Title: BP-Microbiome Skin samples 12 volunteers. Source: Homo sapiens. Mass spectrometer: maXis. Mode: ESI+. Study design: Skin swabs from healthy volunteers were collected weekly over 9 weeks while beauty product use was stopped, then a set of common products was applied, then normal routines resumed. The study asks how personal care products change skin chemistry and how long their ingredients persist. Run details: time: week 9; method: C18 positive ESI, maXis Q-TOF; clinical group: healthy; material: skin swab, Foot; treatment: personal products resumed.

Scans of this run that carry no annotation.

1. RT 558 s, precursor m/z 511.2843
strong (>30%): 142.939
medium (5-30%): 511.280 406.003 168.927 144.932 232.138 173.120 246.945 215.174 142.813 142.962 190.907 133.083 229.143 306.902 438.393 142.848 446.790

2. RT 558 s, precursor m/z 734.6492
strong (>30%): 734.649 283.262 130.082 435.808 164.931 311.305 540.927 215.186 544.052 731.014 233.196 310.320 425.982 603.429 206.124 256.233 97.098 367.035

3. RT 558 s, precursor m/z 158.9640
strong (>30%): 90.977 101.002
medium (5-30%): 102.086 121.969 158.963 127.167

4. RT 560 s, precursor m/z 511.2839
strong (>30%): 142.938
medium (5-30%): 133.090 144.938 511.290 143.936 509.559 218.920 509.455 158.970 283.182 395.348 117.055 378.820 221.250 383.329 212.987 242.854 420.788

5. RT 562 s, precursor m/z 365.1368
strong (>30%): 365.142 184.886
medium (5-30%): 156.136 160.911 90.065 179.090 252.910 284.290 213.161 344.178 230.992 89.060 158.960 90.977 321.871 247.138 350.294 304.001

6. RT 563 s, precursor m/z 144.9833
strong (>30%): 144.986 121.968 103.956
medium (5-30%): 123.962 104.043 122.972 131.964

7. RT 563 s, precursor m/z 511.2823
strong (>30%): 142.939
medium (5-30%): 133.088 144.936 104.956 205.132 242.897 177.116 236.230 311.169 184.892 134.089 172.109 496.376 509.550 158.968 160.949 420.882 381.328

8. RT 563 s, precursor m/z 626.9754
strong (>30%): 117.091 608.558 115.112 175.130 173.180 243.177 280.256 185.134 279.228 174.155 269.711 352.797 249.207 119.090 352.896 113.061 99.079 164.915

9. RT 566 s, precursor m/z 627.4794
strong (>30%): 627.480 173.150 117.097 226.956 310.237 456.822 76.077 272.201 439.276 214.151 598.469 265.179 625.321 115.115 225.221 288.209 185.134 215.140

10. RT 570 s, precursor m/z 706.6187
strong (>30%): 283.262 255.231 706.611 284.262
medium (5-30%): 269.248 256.233 387.259 322.952 213.164 228.205 619.394 702.995 663.733 173.117 313.238 343.223 529.307 638.960

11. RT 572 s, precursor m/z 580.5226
strong (>30%): 578.501 185.152 142.934 227.205 563.481 186.160 164.922 282.283 171.138 87.062 199.168 249.918 482.055 99.117 279.112 580.524 175.135 260.236

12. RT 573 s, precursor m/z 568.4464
strong (>30%): 565.480 226.949 221.138 250.878 352.806 109.072 164.921 184.126 311.319 184.890 273.169 459.686 354.848 117.085 389.248 264.858 553.407 282.276

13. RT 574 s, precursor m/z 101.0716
strong (>30%): 101.071 80.048

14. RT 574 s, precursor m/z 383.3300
strong (>30%): 383.331 113.129 149.132 211.146 216.922 364.317 184.904 173.130 192.142 107.084 265.976 253.868 218.917 215.148 217.051 217.927 247.238 173.091

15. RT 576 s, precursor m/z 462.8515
strong (>30%): 226.951 90.975 183.207 85.105 256.956
medium (5-30%): 410.756 129.054 143.081 451.298 158.963 127.146 295.114 447.371 414.382 429.004 200.864 239.144 325.849

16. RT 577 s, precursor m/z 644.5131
strong (>30%): 644.516
medium (5-30%): 574.486 285.814 642.487 306.888 507.442 363.323 611.514 177.113 184.882 183.210 218.917 175.959 327.022 411.356 333.169 429.304 625.574

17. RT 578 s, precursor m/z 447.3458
strong (>30%): 149.025 167.034 183.210 123.143
medium (5-30%): 284.815 185.886 189.166 242.853 221.273 404.198 208.887 342.785 328.841 404.278 244.840 141.162 326.778 216.919

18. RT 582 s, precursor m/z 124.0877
strong (>30%): 124.087
medium (5-30%): 105.966

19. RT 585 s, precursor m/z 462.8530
strong (>30%): 226.952 158.963 239.200 90.977 133.082 132.986 163.112
medium (5-30%): 200.948 109.110 111.114 184.909 416.813 265.192 239.153 295.090 447.055 246.854 216.939

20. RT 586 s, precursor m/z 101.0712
strong (>30%): 101.072 100.111

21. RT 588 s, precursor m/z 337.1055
strong (>30%): 337.107 137.138 120.090 268.276 290.074 278.136 303.311 262.254
medium (5-30%): 162.904 292.711 132.986 209.097

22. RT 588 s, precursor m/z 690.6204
strong (>30%): 173.154 283.266 690.618 311.292 115.112 281.245 298.742 117.090 226.949 284.262 190.904 269.716 352.896 116.111 232.187 415.325
medium (5-30%): 85.102 521.419

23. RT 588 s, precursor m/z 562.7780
strong (>30%): 226.951 158.961 184.892 200.951 244.182 282.278 265.956 394.865 377.189 324.866 324.802 284.911 396.795 86.879 176.981
medium (5-30%): 91.979 270.874 533.693

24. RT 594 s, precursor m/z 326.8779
strong (>30%): 158.967 90.977 158.990 251.924 243.899 268.846 115.967 120.987 326.876
medium (5-30%): 325.260 93.097

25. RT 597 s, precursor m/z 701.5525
strong (>30%): 701.552 698.481 699.478 430.916 226.953 698.979 362.929
medium (5-30%): 457.833 566.885 158.964 680.466 294.952 698.080 512.866 699.078 634.891 699.983 699.693

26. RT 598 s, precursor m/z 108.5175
strong (>30%): 98.013 98.956 87.005
medium (5-30%): 88.022 79.018 89.007 106.017 100.011 90.952 96.006 80.915 89.051
weak (<5%): 92.093 99.134

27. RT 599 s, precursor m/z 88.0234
strong (>30%): 88.023
medium (5-30%): 79.017 79.982

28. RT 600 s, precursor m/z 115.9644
strong (>30%): 83.013 97.968 105.019 83.111 97.954

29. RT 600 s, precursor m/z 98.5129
strong (>30%): 87.004 96.010 88.023
medium (5-30%): 77.999 97.012
weak (<5%): 88.006 79.017 79.000 90.007 94.070 86.005 95.002

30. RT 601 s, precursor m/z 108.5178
strong (>30%): 87.004 96.010 90.947
medium (5-30%): 106.014 105.013 86.006 98.013 78.004 100.008 76.999 97.030 85.982 97.897 95.012 88.003 88.023

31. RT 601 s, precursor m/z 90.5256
strong (>30%): 88.023 87.003
medium (5-30%): 79.019 89.025 88.869 74.933 77.994 79.005 88.045
weak (<5%): 79.948
